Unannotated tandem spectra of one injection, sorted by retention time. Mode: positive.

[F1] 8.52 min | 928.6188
# Product m/z  Relative
113.096  0.053
257.227  0.044
351.306  1.000
355.265  0.197
369.317  0.873
373.276  0.157
387.328  0.314
405.338  0.044
422.366  0.154
440.377  0.219
449.275  0.166
467.285  0.139
520.326  0.063

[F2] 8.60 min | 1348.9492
# Product m/z  Relative
321.258  0.071
339.268  0.134
414.300  1.000
432.311  0.396
450.321  0.092

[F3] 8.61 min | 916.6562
# Product m/z  Relative
158.081  0.041
201.164  0.046
321.258  0.068
339.268  0.139
413.302  0.063
414.301  1.000
432.311  0.287
450.321  0.056

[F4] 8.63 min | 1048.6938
# Product m/z  Relative
241.195  0.065
253.195  0.087
255.211  0.042
339.267  0.056
351.305  0.212
369.315  1.000
370.318  0.106
387.326  0.666
388.330  0.075
414.300  0.353
432.310  0.118
545.345  0.096

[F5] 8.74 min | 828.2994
# Product m/z  Relative
120.044  0.139
191.117  0.092
208.144  0.329
287.082  0.096
362.217  0.056
379.241  0.047
388.110  0.056
404.102  0.134
405.111  0.151
406.119  0.306
414.301  0.096
416.100  0.042
450.109  1.000
472.306  0.053
494.222  0.048
538.207  0.216
564.188  0.222
613.254  0.083
692.281  0.098
828.297  0.157

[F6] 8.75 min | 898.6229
# Product m/z  Relative
321.258  0.079
339.268  0.155
414.301  1.000
432.311  0.153
450.321  0.065

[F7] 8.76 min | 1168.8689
# Product m/z  Relative
224.237  0.077
270.243  0.122
321.257  0.067
339.268  0.138
414.300  1.000
432.311  0.211
450.321  0.152

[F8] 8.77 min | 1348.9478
# Product m/z  Relative
321.258  0.067
339.268  0.139
340.272  0.057
414.301  1.000
415.304  0.494
432.311  0.248
433.315  0.122
450.321  0.274
451.325  0.133

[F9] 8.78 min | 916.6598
# Product m/z  Relative
321.258  0.065
339.268  0.141
414.300  1.000
432.311  0.208
450.321  0.175

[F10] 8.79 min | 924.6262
# Product m/z  Relative
472.303  1.000
473.306  0.455
474.309  0.450
475.315  0.199

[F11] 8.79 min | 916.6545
# Product m/z  Relative
321.258  0.072
339.268  0.147
414.301  1.000
432.311  0.186
450.321  0.140

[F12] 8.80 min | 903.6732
# Product m/z  Relative
215.179  0.040
321.258  0.081
322.261  0.073
339.268  0.165
340.271  0.146
414.301  0.993
415.304  1.000
416.308  0.063
417.310  0.045
432.311  0.199
433.315  0.189
450.321  0.115
451.324  0.104

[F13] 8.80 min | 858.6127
# Product m/z  Relative
321.258  0.077
339.268  0.144
414.300  1.000
432.311  0.176
450.321  0.086

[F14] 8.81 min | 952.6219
# Product m/z  Relative
321.258  0.068
339.268  0.151
414.301  1.000
432.311  0.191
450.322  0.099
472.304  0.082
485.223  0.076
503.333  0.085
544.361  0.089

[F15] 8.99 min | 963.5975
# Product m/z  Relative
126.023  0.169
159.119  0.081
187.842  0.065
199.149  0.102
208.066  0.134
209.133  0.116
227.145  0.218
319.247  0.296
320.249  0.280
337.256  0.940
337.291  0.070
338.260  0.714
355.266  0.115
370.455  0.084
409.311  0.156
412.289  0.786
413.293  0.684
430.299  0.214
431.304  0.418
449.316  0.082
462.273  1.000
463.276  0.994
481.284  0.113
484.310  0.104
892.576  0.195
910.578  0.196
928.592  0.271
946.600  0.117

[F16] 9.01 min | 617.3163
# Product m/z  Relative
265.070  0.293
278.078  0.079
279.086  0.064
308.089  0.059
337.152  0.127
339.168  0.043
351.143  0.135
359.160  0.071
381.143  0.198
433.234  0.062
455.215  1.000
472.241  0.405
479.262  0.120
515.247  0.206
574.310  0.079
617.315  0.238

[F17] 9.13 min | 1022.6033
# Product m/z  Relative
148.004  0.108
441.336  0.379
459.346  1.000
488.282  0.437
506.293  0.374
539.304  0.112

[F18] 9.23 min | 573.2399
# Product m/z  Relative
84.081  0.045
89.060  0.109
156.076  0.046
229.145  0.045
253.195  0.047
259.101  0.043
335.133  0.062
337.147  0.064
353.146  0.043
365.319  0.042
373.171  0.064
415.216  0.055
417.213  0.059
419.230  0.162
421.244  0.107
437.242  0.223
439.255  1.000
455.251  0.105
457.266  0.591
475.275  0.154
537.222  0.059
555.234  0.240
573.245  0.646

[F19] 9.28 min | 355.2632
# Product m/z  Relative
79.054  0.256
81.070  0.576
91.054  0.242
93.070  0.421
95.085  0.596
105.070  0.541
107.085  0.635
109.101  0.413
119.085  0.497
121.101  0.417
131.085  0.352
133.101  0.488
135.117  0.406
145.101  0.612
147.117  0.572
149.133  0.228
157.101  0.269
159.117  0.702
161.133  0.525
173.133  0.314
175.148  0.226
185.133  0.296
187.149  0.224
199.149  0.447
201.164  0.238
213.165  0.484
227.181  0.253
355.261  1.000

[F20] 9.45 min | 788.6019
# Product m/z  Relative
135.117  0.041
150.136  0.048
161.133  0.048
162.138  0.062
175.150  0.061
195.140  0.065
202.168  0.050
215.180  0.046
216.185  0.049
243.209  0.048
276.208  0.083
277.210  0.059
340.273  0.084
357.282  0.504
358.233  0.054
358.286  1.000
358.328  0.068
359.289  0.959
360.292  0.333

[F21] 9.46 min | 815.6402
# Product m/z  Relative
241.195  0.066
253.195  0.111
255.211  0.047
351.304  0.198
357.278  0.088
369.315  1.000
387.326  0.456

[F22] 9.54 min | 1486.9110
# Product m/z  Relative
661.896  0.111
662.895  0.044
663.893  1.000
664.898  0.124
665.892  0.968
666.893  0.064
667.889  0.111
719.956  0.123
721.955  0.128

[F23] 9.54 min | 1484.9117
# Product m/z  Relative
494.861  0.041
661.898  0.425
663.897  1.000
664.904  0.062
665.896  0.333
667.897  0.064
717.955  0.066
719.958  0.159
721.953  0.072
1047.889  0.048

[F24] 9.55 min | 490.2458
# Product m/z  Relative
156.979  0.105
174.990  0.131
185.010  0.064
336.134  0.044
338.149  0.084
340.165  0.053
356.161  0.044
357.279  0.120
358.177  0.044
373.167  0.088
374.171  0.527
392.180  0.169
394.186  0.062
410.170  0.084
412.187  0.303
414.201  0.406
429.192  0.071
430.197  1.000
432.211  0.156
448.208  0.215
450.214  0.104

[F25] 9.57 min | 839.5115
# Product m/z  Relative
409.184  0.144
411.199  1.000
427.194  0.050
429.209  0.517
445.293  0.042
446.296  0.069
447.220  0.096
447.299  0.042
821.501  0.045
839.512  0.294

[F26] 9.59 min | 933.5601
# Product m/z  Relative
357.278  0.062
358.281  0.046
373.170  0.059
411.186  0.083
413.201  0.181
429.195  0.395
431.211  0.160
441.336  0.069
442.338  0.081
447.204  0.067
449.221  0.089
464.282  0.044
539.253  0.119
541.267  1.000
841.511  0.458

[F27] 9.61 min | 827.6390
# Product m/z  Relative
109.101  0.054
127.111  0.056
135.117  0.040
159.117  0.047
213.165  0.053
227.179  0.046
253.196  0.042
255.209  0.045
323.273  0.178
324.277  0.188
341.284  0.192
342.287  0.187
357.278  0.064
363.304  0.214
381.316  0.192
416.317  0.890
417.320  1.000
434.328  0.041
435.330  0.049
771.945  0.069

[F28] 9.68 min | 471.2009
# Product m/z  Relative
149.071  0.056
167.082  0.171
223.144  0.104
265.070  1.000
380.146  0.690

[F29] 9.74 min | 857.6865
# Product m/z  Relative
113.096  0.091
187.148  0.056
213.164  0.043
227.180  0.044
239.180  0.072
241.195  0.043
295.243  0.067
349.289  0.414
365.320  0.326
367.300  1.000
383.332  0.166
385.311  0.711

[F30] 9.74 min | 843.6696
# Product m/z  Relative
113.096  0.136
159.117  0.040
187.147  0.086
201.163  0.042
213.164  0.058
227.179  0.059
239.180  0.068
241.196  0.064
253.195  0.056
295.242  0.092
349.288  0.472
351.304  0.264
367.299  1.000
368.302  0.054
369.315  0.341
385.310  0.558
386.311  0.047
387.323  0.108

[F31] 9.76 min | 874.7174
# Product m/z  Relative
227.180  0.053
253.196  0.045
255.211  0.056
349.289  0.043
365.320  1.000
366.324  0.927
367.300  0.141
383.332  0.644
384.335  0.566
385.311  0.097
401.342  0.057
402.345  0.052

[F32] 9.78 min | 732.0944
# Product m/z  Relative
84.082  0.048
87.045  0.056
89.061  0.450
95.087  0.061
133.088  0.294
177.115  0.070
547.345  0.100
591.546  0.520
676.044  1.000

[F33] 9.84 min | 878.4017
# Product m/z  Relative
155.070  1.000
156.074  0.263
241.107  0.135
242.111  0.057
259.118  0.057
327.145  0.040
345.155  0.098
346.157  0.052
431.190  0.044
432.192  0.041

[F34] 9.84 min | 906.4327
# Product m/z  Relative
101.871  0.045
102.072  0.042
111.936  0.045
155.071  1.000
162.211  0.061
193.142  0.058
205.882  0.066
212.157  0.062
241.108  0.175
259.118  0.091
310.937  0.070
345.156  0.148
849.831  0.653
850.834  0.478
906.439  0.675

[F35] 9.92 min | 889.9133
# Product m/z  Relative
127.111  0.076
213.164  0.055
364.308  0.078
365.321  0.056
381.318  0.744
382.321  0.863
383.331  0.356
384.335  0.333
399.328  0.625
400.332  0.775
401.341  0.302
402.346  0.177
417.333  0.059
452.377  0.117
453.376  0.095
454.391  0.065
455.315  1.000
455.384  0.075
457.332  0.360
596.934  0.053
833.855  0.687

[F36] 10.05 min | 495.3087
# Product m/z  Relative
74.048  0.040
79.960  0.042
89.060  0.132
97.101  0.038
109.101  0.070
133.086  0.063
134.953  0.040
136.107  0.039
137.097  0.057
154.956  0.047
381.315  0.085
424.331  0.067
495.310  1.000

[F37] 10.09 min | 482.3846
# Product m/z  Relative
89.059  1.000
133.086  0.539
177.112  0.113
195.123  0.049
239.149  0.061
283.175  0.637
411.326  0.236
429.337  0.061

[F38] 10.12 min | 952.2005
# Product m/z  Relative
182.943  0.061
184.941  0.062
646.963  0.688
784.010  1.000
840.073  0.325
896.136  0.302
952.197  0.137

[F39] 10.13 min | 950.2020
# Product m/z  Relative
182.943  0.108
355.306  0.074
498.428  0.075
528.372  0.112
644.968  0.836
782.018  1.000
838.079  0.307
894.136  0.311

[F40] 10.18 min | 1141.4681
# Product m/z  Relative
141.975  0.226
195.063  0.403
281.101  0.994
290.049  0.312
367.139  1.000
453.173  0.740
539.213  0.762
598.426  0.381
625.249  0.675
711.286  0.395
826.333  0.334
932.470  0.383

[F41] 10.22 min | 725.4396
# Product m/z  Relative
86.098  0.043
130.067  0.127
139.088  0.046
159.093  0.047
184.095  0.057
184.115  1.000
186.131  0.130
198.131  0.047
224.111  0.099
267.189  0.040
270.164  0.058
296.143  0.056
298.161  0.126
310.161  0.063
453.275  0.043
481.269  0.163
536.486  0.068
552.517  0.085
594.358  0.082
668.909  0.207
669.904  0.050

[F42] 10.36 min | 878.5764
# Product m/z  Relative
133.086  0.280
173.129  0.078
177.113  0.077
180.095  0.072
326.915  0.103
459.275  0.102
470.289  0.565
782.243  0.091
878.583  1.000

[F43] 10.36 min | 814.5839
# Product m/z  Relative
317.226  0.070
319.241  0.045
335.237  0.328
337.253  0.170
353.247  0.873
355.263  0.783
371.259  0.472
373.274  0.065
725.515  0.235
743.524  1.000
761.535  0.339

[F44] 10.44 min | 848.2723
# Product m/z  Relative
89.059  0.046
91.057  0.077
133.086  0.040
149.045  0.104
167.055  0.041
223.063  0.114
225.043  0.086
268.979  0.132
281.051  0.170
285.010  0.353
299.062  0.355
341.018  0.163
355.070  1.000
359.028  0.425
371.101  0.292
373.080  0.050
429.089  0.242
445.120  0.074

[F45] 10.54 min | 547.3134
# Product m/z  Relative
89.059  0.171
103.075  0.045
133.085  0.094
265.069  0.060
292.234  0.041
357.155  0.145
369.193  0.042
379.138  0.354
397.248  0.166
401.159  1.000
405.215  0.072
419.231  0.619
469.268  0.068
473.179  0.166
516.233  0.410

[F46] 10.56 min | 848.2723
# Product m/z  Relative
89.059  0.047
91.057  0.085
149.045  0.103
167.055  0.040
223.064  0.115
225.043  0.087
268.979  0.114
281.051  0.167
285.010  0.373
299.062  0.365
341.018  0.165
355.069  1.000
359.028  0.410
371.101  0.333
373.081  0.046
429.089  0.251
445.119  0.083

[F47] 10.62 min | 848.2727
# Product m/z  Relative
89.059  0.044
91.057  0.132
149.045  0.154
167.055  0.060
223.064  0.151
224.064  0.054
225.043  0.126
268.979  0.151
269.979  0.068
281.052  0.196
282.052  0.092
285.010  0.463
286.011  0.168
297.084  0.055
299.062  0.450
300.063  0.213
341.018  0.182
342.019  0.120
355.070  1.000
356.071  0.765
359.029  0.440
360.029  0.330
371.102  0.292
372.103  0.234
429.089  0.234
430.090  0.257
445.122  0.077
446.122  0.099

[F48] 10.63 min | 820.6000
# Product m/z  Relative
89.059  1.000
131.070  0.054
133.085  0.874
175.096  0.060
177.112  0.219
221.138  0.068
549.490  0.051
635.384  0.286
820.598  0.132

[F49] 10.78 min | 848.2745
# Product m/z  Relative
91.057  0.079
149.045  0.109
167.055  0.043
223.064  0.116
225.043  0.086
268.979  0.111
281.051  0.162
285.010  0.373
299.062  0.354
341.018  0.152
355.070  1.000
359.028  0.426
371.101  0.303
373.081  0.043
429.088  0.254
445.120  0.081

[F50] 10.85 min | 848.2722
# Product m/z  Relative
89.060  0.043
91.057  0.076
149.045  0.113
167.056  0.043
223.064  0.114
225.043  0.086
268.979  0.130
281.052  0.159
285.010  0.375
299.063  0.338
341.019  0.159
355.070  1.000
359.029  0.409
371.102  0.305
429.090  0.264
445.121  0.090

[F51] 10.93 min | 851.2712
# Product m/z  Relative
91.057  0.215
149.044  0.243
223.063  0.218
268.978  0.178
281.052  0.182
282.052  0.163
285.010  0.554
286.011  0.355
287.008  0.378
299.062  0.423
300.063  0.375
301.060  0.295
355.070  0.909
356.070  1.000
357.068  0.967
358.068  0.535
359.028  0.389
360.029  0.413
361.026  0.447
362.026  0.197
371.102  0.248
372.102  0.353
373.099  0.295
430.090  0.249
431.088  0.260
432.088  0.187
442.293  0.298
443.297  0.291

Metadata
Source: Burkholderia
Acquired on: Orbitrap ID-X
Method: Orbitrap ID-X LC-MS/MS
Medium: 2S4G
Extract: butanol
Dataset: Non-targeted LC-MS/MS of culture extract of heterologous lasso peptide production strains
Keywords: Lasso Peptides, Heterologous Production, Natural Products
